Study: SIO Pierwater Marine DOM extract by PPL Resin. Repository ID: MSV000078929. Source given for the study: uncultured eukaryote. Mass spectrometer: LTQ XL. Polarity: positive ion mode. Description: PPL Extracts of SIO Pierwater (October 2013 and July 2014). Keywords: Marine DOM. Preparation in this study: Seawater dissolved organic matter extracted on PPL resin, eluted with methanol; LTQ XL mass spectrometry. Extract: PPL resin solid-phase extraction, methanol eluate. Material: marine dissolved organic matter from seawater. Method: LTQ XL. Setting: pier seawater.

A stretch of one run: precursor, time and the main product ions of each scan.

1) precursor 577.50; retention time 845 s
Large, 33-100%	517.2438; 533.4871; 545.2770; 559.3507
Medium, 8-33%	489.1667; 501.4119; 503.4066; 515.4183; 541.2750; 546.3742; 547.4140; 549.3796; 560.3157
Small, 0-8%	403.3280; 415.2153; 417.4153; 419.3048; 431.2197; 445.3705; 447.3411; 449.3592; 457.3110; 459.2186; 463.2339; 471.3071; 473.4216; 475.4458; 487.3867; 491.4043; 513.3267; 516.4109; 518.3173; 519.4455; 527.2535; 531.4202; 534.3968

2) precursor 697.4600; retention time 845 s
Large, 33-100%	665.4478; 679.4982
Medium, 8-33%	569.3686; 583.5676; 623.4113; 635.4417; 637.3765; 653.4513; 661.3863; 664.6705; 666.3659; 678.7424; 680.5126
Small, 0-8%	470.5088; 535.3699; 537.4434; 553.3497; 565.4111; 579.4214; 584.5962; 593.4563; 595.3561; 607.4504; 609.3124; 617.3543; 621.2935; 622.6083; 633.5180; 636.4359; 638.4139; 647.4742; 651.4814; 652.5300; 659.4252; 667.4102; 669.4656

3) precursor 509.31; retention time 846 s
Large, 33-100%	449.2789; 465.2313; 477.1794; 491.3183
Medium, 8-33%	421.3098; 435.3387; 447.3304; 473.3647; 490.6560
Small, 0-8%	309.1740; 321.2724; 347.2998; 349.0625; 363.2286; 377.2297; 379.3448; 381.2844; 389.3312; 391.2948; 395.2988; 403.1708; 405.2693; 407.3208; 409.1961; 417.2535; 419.2122; 433.1213; 445.3276; 451.3046; 459.2752; 463.3282; 478.3009; 479.3765; 481.5248; 492.3514; 499.8989

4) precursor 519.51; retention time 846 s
Large, 33-100%	475.2901; 487.2977; 501.2779
Medium, 8-33%	391.2897; 415.3391; 431.3458; 443.2069; 445.3872; 457.3524; 459.2483; 483.3522; 488.2839; 491.4375; 502.3322
Small, 0-8%	319.3735; 361.2862; 373.3519; 375.2450; 387.3078; 389.2284; 403.3370; 405.3293; 417.3147; 427.3199; 429.2708; 433.2947; 439.3087; 446.3412; 455.3661; 460.3220; 461.3649; 469.2756; 473.3242; 476.4094; 481.4619; 489.4113

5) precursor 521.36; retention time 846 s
Large, 33-100%	461.3578; 477.3364; 489.3133; 503.2238
Medium, 8-33%	417.4278; 433.3421; 445.2495; 447.2857; 459.2891; 485.2479
Small, 0-8%	335.3455; 361.3165; 363.2218; 375.3027; 377.3398; 389.3286; 391.3818; 393.4027; 401.2247; 403.3945; 405.3351; 407.2386; 415.3425; 419.3746; 421.3398; 431.2455; 435.3189; 457.2404; 463.4531; 471.3506; 475.3377; 476.6938; 490.3841; 491.3786; 493.3336; 504.3586

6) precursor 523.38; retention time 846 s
Large, 33-100%	463.3125; 491.2438; 505.2835
Medium, 8-33%	419.3276; 434.4083; 435.4078; 447.3036; 449.3817; 461.2308; 479.3395; 487.2929; 504.4334
Small, 0-8%	321.3278; 333.1519; 363.2796; 377.2972; 393.3034; 395.4012; 405.2806; 407.4077; 409.2639; 416.4438; 421.1974; 431.3121; 433.3390; 437.3020; 451.4550; 459.2738; 462.5539; 464.3657; 473.3322; 477.1640; 492.0984; 493.3801; 495.4324; 506.3625

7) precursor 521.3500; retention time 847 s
Large, 33-100%	461.3095; 489.3409; 503.3604
Medium, 8-33%	433.2409; 445.2960; 447.2256; 459.2489; 477.3212; 488.6642; 502.6631
Small, 0-8%	319.2302; 347.1984; 359.3196; 363.3064; 375.2579; 389.3207; 391.2372; 393.3316; 403.3323; 407.3494; 415.1761; 417.3188; 419.3397; 429.1995; 431.3240; 435.2993; 457.3218; 462.3722; 463.4006; 471.3729; 475.2383; 485.2363; 490.3144; 491.3300; 493.3943; 504.2993

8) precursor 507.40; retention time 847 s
Large, 33-100%	447.2756; 475.2456; 489.3223
Medium, 8-33%	419.3638; 433.3835; 445.2986; 463.3171
Small, 0-8%	319.1775; 333.1220; 335.2906; 347.2076; 361.2691; 363.2556; 377.2669; 379.2692; 387.3924; 389.1984; 391.3411; 401.2222; 403.2499; 405.2932; 415.2000; 417.2482; 421.3015; 431.3085; 432.4009; 443.3186; 448.2742; 457.2876; 461.3992; 464.3196; 471.3041; 476.3215; 477.2776; 479.1629; 490.3479

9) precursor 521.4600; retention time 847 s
Large, 33-100%	477.3644; 489.2937; 503.2776
Medium, 8-33%	417.3041; 433.3683; 445.3234; 447.3117; 459.3408; 461.3992; 490.2800; 504.3315
Small, 0-8%	335.3344; 349.1575; 361.2830; 375.2877; 389.2958; 391.2853; 393.3073; 401.3498; 403.2783; 405.2854; 415.3716; 419.3786; 429.2512; 431.3482; 448.3817; 457.3847; 462.3233; 463.4098; 471.4164; 475.3792; 476.6933; 478.4487; 485.3649; 491.4176; 493.2258

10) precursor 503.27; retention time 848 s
Large, 33-100%	459.2773; 471.2995; 485.3318
Medium, 8-33%	429.2887; 441.3086; 443.3027; 444.2883; 467.4231; 470.3371; 472.2997; 484.4687; 486.5066
Small, 0-8%	357.3191; 375.3616; 385.2898; 397.3606; 399.3450; 401.3339; 411.1899; 413.3191; 415.3885; 416.3353; 417.3850; 427.1427; 430.3781; 431.3705; 439.2453; 442.3952; 445.4193; 453.3912; 460.4066; 465.4271; 473.3788; 475.3029; 487.5777; 494.5355

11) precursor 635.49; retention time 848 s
Large, 33-100%	603.3840; 617.3668
Medium, 8-33%	507.3954; 559.4042; 561.3941; 573.3792; 575.3395; 576.3504; 591.4080; 592.3687; 599.5486; 604.3914; 618.4661
Small, 0-8%	419.3268; 433.2979; 461.2275; 475.3549; 491.3333; 503.3030; 505.4136; 508.3896; 519.4205; 531.4199; 533.4233; 547.3369; 548.3636; 562.4359; 563.3926; 571.2354; 574.3438; 577.4301; 585.3735; 589.3116; 590.3931; 605.4094; 607.4707

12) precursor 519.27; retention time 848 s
Large, 33-100%	475.1835; 487.2884; 501.3376
Medium, 8-33%	431.2684; 443.1611; 445.2153; 457.2990; 459.3552; 473.4519; 486.3386; 489.3380; 491.3843; 500.3948
Small, 0-8%	347.4244; 373.3107; 375.2302; 387.3197; 391.3910; 403.4324; 415.3624; 417.4491; 419.3526; 427.3065; 433.3379; 437.3441; 439.2215; 441.3243; 444.3703; 455.3706; 461.3469; 469.2999; 481.4731; 482.5287; 483.3634; 488.2848; 502.5115
